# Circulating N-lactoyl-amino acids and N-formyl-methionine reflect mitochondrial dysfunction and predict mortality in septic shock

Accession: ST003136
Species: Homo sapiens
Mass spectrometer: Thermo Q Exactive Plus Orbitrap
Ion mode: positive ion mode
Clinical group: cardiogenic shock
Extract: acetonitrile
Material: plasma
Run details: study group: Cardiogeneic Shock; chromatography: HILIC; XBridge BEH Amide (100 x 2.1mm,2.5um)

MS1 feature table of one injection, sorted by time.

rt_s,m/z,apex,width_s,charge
93,752.558,6.6e5,8,1
93,394.222,5.6e5,6,-
93,84.060,3.4e5,7,-
93,184.067,3.2e5,16,-
93,135.117,3.2e5,9,-
93,211.144,2.3e5,8,-
93,341.211,2.0e5,7,-
93,71.072,1.6e5,5,-
93,82.506,1.4e5,6,-
93,788.558,1.0e5,6,-
94,137.071,9.7e5,21,-
94,84.619,6.8e5,7,-
94,110.060,6.6e5,7,-
94,135.101,4.4e5,9,-
94,770.565,4.3e5,7,-
94,740.523,3.9e5,6,1
94,610.430,3.9e5,6,-
94,189.639,3.2e5,7,-
94,766.538,3.1e5,7,1
94,824.650,2.8e5,12,-
94,794.567,2.4e5,5,-
94,624.446,2.2e5,6,-
94,716.557,2.1e5,6,-
94,87.621,2.1e5,7,-
94,90.091,2.0e5,41,-
94,107.085,1.9e5,16,-
94,189.890,1.4e5,5,-
95,746.567,6.2e5,8,1
95,175.086,5.5e5,20,-
95,431.315,4.7e5,7,-
95,294.160,4.4e5,6,-
95,147.055,4.2e5,7,-
95,193.143,4.2e5,5,-
95,171.066,3.7e5,5,-
95,704.522,2.6e5,5,-
95,81.393,2.5e5,6,-
95,760.654,2.3e5,6,-
95,742.537,2.2e5,8,-
95,203.081,1.8e5,9,-
95,84.730,1.6e5,7,-
95,878.695,1.3e5,14,-
95,132.044,8.6e4,10,-
96,746.604,9.6e5,9,1
96,369.157,8.3e5,5,-
96,706.537,8.0e5,7,1
96,130.065,7.3e5,9,-
96,596.414,7.3e5,6,1
96,243.135,6.6e5,6,-
96,207.064,6.4e5,5,-
96,159.101,5.0e5,6,-
96,718.573,5.0e5,9,1
96,716.522,3.5e5,6,1
96,177.112,2.1e5,5,-
96,197.128,2.1e5,5,-
96,194.139,2.0e5,7,-
96,177.040,1.9e5,7,-
96,773.622,1.8e5,8,-
96,140.011,1.7e5,10,-
96,169.133,1.4e5,9,-
96,157.076,1.1e5,15,-
97,689.558,9.6e5,5,1
97,673.527,8.9e5,5,1
97,125.000,8.1e5,8,-
97,776.579,6.7e5,6,1
97,98.984,6.3e5,16,-
97,484.326,6.3e5,5,1
97,798.563,6.0e5,6,1
97,165.091,4.5e5,7,-
97,727.573,4.4e5,5,-
97,448.341,4.3e5,5,-
97,72.081,3.5e5,13,-
97,83.060,3.5e5,5,-
97,256.300,3.3e5,5,-
97,422.326,3.2e5,5,-
97,129.037,3.0e5,5,-
97,647.511,2.9e5,5,-
97,167.085,2.7e5,5,-
97,148.059,2.6e5,5,-
97,386.326,2.5e5,5,-
97,111.055,2.4e5,21,-
97,445.367,2.3e5,3,-
97,720.588,2.1e5,8,1
97,143.107,2.1e5,5,-
97,199.107,2.0e5,5,-
97,717.557,1.9e5,9,-
97,356.262,1.7e5,5,-
97,167.107,1.5e5,8,-
97,840.622,1.4e5,9,-
97,93.021,1.3e5,22,-
97,640.441,1.2e5,5,-
97,81.053,1.1e5,17,-
98,809.650,9.0e5,6,1
98,500.304,8.4e5,6,1
98,904.589,7.2e5,5,1
98,78.173,6.6e5,5,-
98,757.621,6.1e5,5,-
98,213.079,6.0e5,9,-
98,627.534,5.7e5,5,1
98,394.295,5.5e5,6,-
98,207.149,5.5e5,6,-
98,816.619,5.3e5,6,1
98,783.633,4.8e5,12,-
98,575.372,3.7e5,5,-
98,572.370,3.7e5,5,-
98,396.311,3.1e5,6,-
98,799.668,2.9e5,5,-
98,253.108,2.8e5,7,-
98,512.467,2.6e5,5,-
98,506.359,2.6e5,6,-
98,358.277,2.6e5,5,-
98,592.469,2.6e5,5,-
98,78.285,2.5e5,5,-
98,78.061,2.5e5,5,-
98,430.243,2.4e5,5,-
98,887.562,2.1e5,5,-
98,564.438,2.0e5,3,-
98,626.426,2.0e5,6,-
98,384.310,1.7e5,5,-
98,221.092,1.5e5,9,-
98,755.606,1.2e5,5,-
98,87.622,1.2e5,9,-
98,876.558,1.1e5,5,-
100,570.356,8.4e5,7,1
100,548.371,6.7e5,6,1
100,482.293,6.0e5,5,1
100,285.123,5.2e5,15,1
100,550.387,4.7e5,6,-
100,179.128,3.8e5,12,-
100,392.279,3.4e5,6,-
100,330.246,3.0e5,5,1
100,498.108,2.9e5,5,-
100,104.106,2.5e5,9,-
100,300.217,2.4e5,5,-
100,538.386,2.3e5,6,-
100,300.134,2.2e5,16,-
100,365.232,1.8e5,6,-
100,182.081,1.6e5,19,-
100,157.083,1.4e5,8,-
100,315.134,1.2e5,6,-
100,158.117,9.1e4,12,-
101,271.242,6.0e5,7,1
101,582.423,3.8e5,6,-
101,416.263,3.3e5,5,-
101,566.321,1.9e5,5,-
101,500.321,1.9e5,6,-
101,259.119,1.7e5,5,-
101,164.070,1.5e5,9,-
102,104.107,7.3e5,4,-
102,350.070,6.3e5,5,-
102,510.393,5.7e5,5,-
102,86.096,4.0e5,15,-
102,438.297,3.4e5,5,-
102,780.455,3.1e5,5,-
102,478.327,3.0e5,6,-
102,352.067,2.8e5,5,-
102,580.409,1.9e5,5,-
102,116.071,1.5e5,13,-
102,528.308,1.1e5,5,-
102,369.348,1.0e5,5,-
102,156.102,9.7e4,9,-
103,543.128,6.2e5,5,1
103,302.214,4.3e5,5,-
103,508.340,4.0e5,5,1
103,366.263,3.7e5,5,-
103,534.294,3.6e5,6,-
103,578.391,3.5e5,5,-
103,124.083,3.2e5,6,-
103,136.021,2.4e5,33,-
103,158.060,9.4e4,8,-
104,480.308,9.1e5,6,1
104,86.096,3.7e5,30,-
105,72.081,3.3e5,25,-
105,195.113,3.1e5,8,-
105,166.050,3.1e5,12,-
105,330.264,1.9e5,8,-
105,242.113,7.4e4,5,-
105,414.321,6.2e4,6,-
107,454.292,7.8e5,7,1
107,82.065,2.3e5,8,-
107,100.059,1.6e5,16,-
108,145.076,1.8e5,18,-
108,202.109,1.2e5,16,-
108,148.039,8.8e4,9,-
109,218.092,5.0e5,17,-
109,425.345,2.0e5,10,-
109,787.660,1.1e5,5,-
109,540.364,1.0e5,6,-
110,400.341,1.0e6,8,-
110,398.326,2.9e5,8,-
110,500.304,2.9e5,11,-
110,673.527,1.5e5,10,-
110,575.372,1.2e5,5,-
110,175.034,6.2e4,7,-
111,82.065,5.9e5,8,-
111,204.077,1.7e5,13,-
111,522.287,8.5e4,11,-
112,86.060,9.9e5,11,-
112,482.293,3.0e5,10,-
112,372.310,2.9e5,11,1
112,98.060,2.0e5,11,-
